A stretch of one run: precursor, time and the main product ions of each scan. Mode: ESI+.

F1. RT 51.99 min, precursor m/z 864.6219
831.3661:6 575.3463:6 540.5430:8 522.5233:100 491.9286:6 302.3073:9 284.2963:18 280.8893:6 266.2829:7 184.0728:24

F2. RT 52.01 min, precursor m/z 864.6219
806.6183:16 805.9869:2 702.5895:12 679.6520:9 653.6685:5 540.5700:100 522.5629:7

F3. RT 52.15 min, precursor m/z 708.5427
186.0777:12 185.0770:27 184.0734:100 124.9999:2

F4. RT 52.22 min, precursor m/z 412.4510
396.7714:6 376.2841:7 354.3604:6 301.1516:40 296.3672:95 244.2985:8 240.2900:100 212.1921:97 184.2052:17 156.1022:33

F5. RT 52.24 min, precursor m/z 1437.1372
916.6783:3 915.7653:86 915.1539:8 746.6917:9 733.6718:3 732.6649:100 719.7399:4 705.6732:60

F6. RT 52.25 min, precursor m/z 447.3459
307.1673:36 289.1040:100 287.7720:3 148.9378:7 141.0444:82 99.0176:20 85.0201:22 83.0583:3

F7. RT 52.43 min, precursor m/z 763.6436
665.4542:26 578.5237:31 577.5113:4 499.2955:4 325.1596:9 217.9840:4 186.0774:14 185.0770:22 184.0734:100 114.8795:4

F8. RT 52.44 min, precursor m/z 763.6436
665.5178:14 622.7195:2 578.5968:100 577.5843:9 524.3509:6 183.9644:35

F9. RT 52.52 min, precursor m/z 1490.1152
941.7773:6 915.7020:6 773.6974:7 772.6996:14 759.6658:44 758.6608:100 747.6528:7 746.7443:13 733.6333:38 732.6453:100

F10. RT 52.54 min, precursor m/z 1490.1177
1431.1201:6 941.6943:6 915.6868:5 772.6976:13 758.6582:100 746.6483:11 732.6485:93

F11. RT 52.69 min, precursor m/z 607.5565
533.6315:14 532.6141:23 322.3142:26 321.3273:27 268.2536:31 267.2479:52 266.2566:100 265.2496:96 248.2173:19 247.2212:22

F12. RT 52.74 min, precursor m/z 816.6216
799.6615:6 798.6860:10 758.6649:46 757.5347:17 718.6507:11 675.6773:10 631.6393:100 630.6553:16 629.7370:19 184.0088:29

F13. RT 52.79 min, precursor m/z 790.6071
732.6774:100 731.8361:3 692.6927:6 649.6383:7 605.6789:29 604.7125:4 591.6511:12 524.4818:4 309.3370:3 184.0076:33

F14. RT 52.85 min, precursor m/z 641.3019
624.3013:100 623.5955:21 622.0453:4 339.9561:32 267.1709:75 249.2065:4

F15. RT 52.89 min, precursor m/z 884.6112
862.0176:12 852.7657:12 850.8392:16 826.6337:13 824.6118:100 685.7230:13 549.6577:11 504.5107:24 366.2896:11 183.9519:13

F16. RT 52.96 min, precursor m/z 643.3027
626.2487:100 625.0605:7 342.0868:12 341.1024:3 340.1064:3 269.2913:11 268.1826:12 267.2029:37 165.0947:2

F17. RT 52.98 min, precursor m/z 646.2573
629.4996:54 628.6780:100 627.7355:40 610.8021:16 604.5904:14 588.8929:19 478.6762:14 364.4211:15 353.4036:19 311.3039:19

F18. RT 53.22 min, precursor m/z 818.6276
800.6450:21 760.7683:66 759.6661:69 720.6447:30 635.6674:28 633.7139:100 607.6845:43 606.7495:35 605.7167:21 183.9732:59

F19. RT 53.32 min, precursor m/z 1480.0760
774.8510:18 774.1407:21 761.7722:37 760.7164:75 759.7273:100 758.7830:49 723.6953:23 722.7667:84 721.8114:95 720.8019:37

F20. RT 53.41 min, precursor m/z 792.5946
651.5919:100 650.6425:56 649.6253:11 607.6382:15 606.6293:4 605.6031:2 183.9852:38

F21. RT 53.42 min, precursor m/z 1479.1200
773.7920:17 772.6884:13 760.7383:43 759.6902:100 758.7578:79 735.7344:15 734.7379:8 722.6448:33 721.6967:88 720.6445:66

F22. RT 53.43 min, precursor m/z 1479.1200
1420.2152:6 903.8468:5 773.6758:9 772.6546:12 759.6536:60 758.6467:100 735.6761:7 734.6795:15 721.6337:46 720.6464:91

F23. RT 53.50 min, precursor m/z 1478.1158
1419.2766:6 941.8912:5 903.8490:5 772.7013:15 759.5223:3 758.6958:100 746.7642:3 734.7211:15 732.7415:3 720.7117:93

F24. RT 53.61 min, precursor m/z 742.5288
683.4625:6 601.5106:35 600.5072:4 559.4695:17 537.4880:14 315.2800:9 314.2773:16 313.2738:13 184.0734:100 146.9818:27

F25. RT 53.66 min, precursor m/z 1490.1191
1432.1853:7 784.7347:7 773.6775:17 772.6097:15 759.6400:82 758.6367:100 747.6390:8 746.7167:14 733.6285:74 732.6318:97

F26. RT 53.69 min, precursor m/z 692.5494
692.5557:11 252.2687:4 186.0776:6 185.0769:20 184.0733:100

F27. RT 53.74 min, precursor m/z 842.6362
824.7058:4 784.7828:44 783.5351:8 659.5820:4 657.7185:100 656.7039:14 655.6891:12 631.7493:5 184.0225:31

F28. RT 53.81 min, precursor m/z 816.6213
758.7245:14 757.6369:9 718.5568:10 675.6134:15 631.6521:100 630.7793:7 629.7283:4 617.6829:4 605.6776:36 184.0190:5

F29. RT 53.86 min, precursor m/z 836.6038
754.7706:3 749.6374:5 651.6708:100 186.0437:4 185.0154:15 184.0475:59

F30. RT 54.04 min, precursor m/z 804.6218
761.5452:3 746.6890:40 745.6407:23 744.8964:4 649.6268:27 621.5706:4 605.6594:100 184.0715:3

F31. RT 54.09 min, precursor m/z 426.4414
409.3455:76 408.4917:100 396.3518:26 390.7410:12 352.6516:9 326.2720:9 296.3342:12 259.3045:24 178.0149:8 110.9943:15

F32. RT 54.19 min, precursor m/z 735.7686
387.2891:35 376.2606:10 369.3920:98 368.3888:100 361.2736:26 350.2467:6 278.2837:7 185.0764:6 184.0733:46 119.0856:7

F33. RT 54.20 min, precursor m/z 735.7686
718.5682:5 387.2852:5 376.2648:27 369.3967:99 368.4382:100 361.2744:7 350.2647:13

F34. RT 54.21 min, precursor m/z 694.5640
186.0774:12 185.0768:25 184.0733:100 124.9999:2

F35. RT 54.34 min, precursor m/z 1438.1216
1379.1145:5 929.6526:10 760.6296:17 747.7113:7 746.6313:78 706.6323:12 692.6393:100 691.7706:11 690.6043:7

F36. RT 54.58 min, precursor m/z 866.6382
848.8996:11 808.7689:53 807.7032:17 768.7169:7 681.7126:100 679.7145:10 667.8030:4 655.7751:13 600.6063:5 184.0598:4

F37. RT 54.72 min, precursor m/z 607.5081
589.5964:13 551.3756:26 291.2045:4 279.2127:100 277.2842:3 266.2036:6 265.1681:5 261.2111:4 225.1268:4 195.1069:3

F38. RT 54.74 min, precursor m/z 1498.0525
1439.1232:29 949.7906:15 808.5789:10 792.7206:19 782.6560:18 780.6857:18 767.5172:10 766.6350:94 732.5284:100 716.7445:28

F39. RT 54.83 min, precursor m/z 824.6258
807.7250:6 806.6783:12 766.6945:49 765.6812:18 742.6498:29 641.4401:11 639.6292:100 627.7189:5 625.6310:37 184.0723:29

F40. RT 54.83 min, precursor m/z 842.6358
842.6409:9 783.5211:35 659.5280:44 658.5208:5 657.5789:10 637.5442:7 308.0049:12 223.8304:4 184.0732:100 146.9814:22

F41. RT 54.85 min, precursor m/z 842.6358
784.7214:15 783.6909:100 782.7546:15 701.7218:4 659.7544:4 657.7150:51 656.7709:8 655.7089:9 643.7782:4 464.5640:6

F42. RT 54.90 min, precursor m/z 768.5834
709.5624:22 627.6144:8 585.6573:4 528.4355:3 527.3931:8 526.4194:4 186.0634:4 184.9959:18 184.0033:100

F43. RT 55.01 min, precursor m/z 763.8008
665.4544:11 578.5193:3 382.4041:54 187.0806:3 186.0777:13 185.0768:28 184.0733:100 124.9994:2

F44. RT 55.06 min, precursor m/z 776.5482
758.6326:24 757.6662:9 591.5798:5 577.6293:5 392.3195:48 391.3264:100 390.3181:76 387.3387:20 386.3470:33 385.3152:19

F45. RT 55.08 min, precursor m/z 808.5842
749.5862:21 748.6030:52 747.6564:6 628.7858:4 625.5394:5 624.6047:8 623.5962:3 183.9811:100

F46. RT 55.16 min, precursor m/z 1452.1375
1393.1537:5 917.6985:10 901.7841:3 748.6837:13 735.6587:5 734.6293:68 732.7069:12 718.6602:100 717.8025:7 716.6713:4

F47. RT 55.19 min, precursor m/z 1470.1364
1411.2655:3 1410.2223:6 918.7997:7 917.8157:6 750.7537:3 749.7701:16 748.7618:11 736.7047:19 735.7340:100 734.7107:92

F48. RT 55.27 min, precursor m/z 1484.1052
806.8479:18 782.6712:19 768.8217:55 766.8209:20 763.1960:27 748.8547:27 742.7841:49 735.7434:22 720.7635:100 718.6803:60

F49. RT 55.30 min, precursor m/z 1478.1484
1419.1794:8 943.8307:11 774.7578:15 761.7128:5 760.7087:71 744.7418:25 734.7009:17 732.7113:9 718.7168:100 717.9472:8

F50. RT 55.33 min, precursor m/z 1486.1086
926.8588:28 909.6967:45 794.7421:26 768.6962:91 744.7649:36 732.5428:22 726.6905:52 720.5163:54 718.7778:100 668.2518:21

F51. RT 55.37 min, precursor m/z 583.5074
565.5914:38 547.6364:5 509.5947:8 287.1937:6 285.2613:16 279.2687:100 277.2785:6 269.1973:20 267.2715:7 203.1330:10

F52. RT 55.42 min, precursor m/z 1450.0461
948.9689:11 947.9263:25 726.7240:35 725.6938:100 724.6853:79 584.6668:11 583.7024:10 365.3095:19 364.3085:33 362.3157:10

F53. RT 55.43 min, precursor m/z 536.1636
415.0371:50 359.0288:12 344.9767:18 341.0180:15 326.9660:12 299.0620:71 281.0513:100 221.0846:14 149.0449:48 147.0658:13

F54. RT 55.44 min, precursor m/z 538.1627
417.0349:88 346.9739:22 301.0590:74 300.0621:31 299.0616:66 283.0483:100 282.0515:42 281.0511:91 149.0448:79 147.0655:22

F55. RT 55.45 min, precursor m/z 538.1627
521.1505:100 505.1848:39 504.2903:3 301.0636:3 299.0755:3 283.0501:11 282.0339:4 281.0473:8

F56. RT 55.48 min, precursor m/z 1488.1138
783.8140:7 782.6614:14 769.7248:11 758.6329:13 746.7229:8 745.5057:10 744.7081:100 732.9799:7 728.5781:14 600.4540:11

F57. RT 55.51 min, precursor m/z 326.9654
326.9656:100 311.9414:1 98.9839:1

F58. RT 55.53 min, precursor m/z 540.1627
419.0326:77 303.0564:33 302.0590:29 301.0594:71 285.0455:43 284.0488:34 283.0486:100 281.0518:34 151.0416:41 149.0449:60

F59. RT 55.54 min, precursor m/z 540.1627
523.1772:100 522.2931:24 507.1657:44 506.2661:8 301.0764:4 285.0333:5 284.0427:5 283.0586:11 282.0557:4 281.0505:3

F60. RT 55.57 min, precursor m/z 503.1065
415.0369:50 359.0284:18 344.9766:39 341.0178:21 326.9659:28 299.0618:63 281.0512:89 221.0843:26 149.0448:100 147.0656:27

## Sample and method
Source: Homo sapiens
MS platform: LTQ Orbitrap Velos
Study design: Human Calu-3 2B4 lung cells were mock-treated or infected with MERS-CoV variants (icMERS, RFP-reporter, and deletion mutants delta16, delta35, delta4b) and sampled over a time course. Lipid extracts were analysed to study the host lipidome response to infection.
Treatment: MERS-CoV delta4b mutant infection
Method: lipidomics, positive mode
Time: 0 hours
Material: Calu-3 2B4 cells
Study: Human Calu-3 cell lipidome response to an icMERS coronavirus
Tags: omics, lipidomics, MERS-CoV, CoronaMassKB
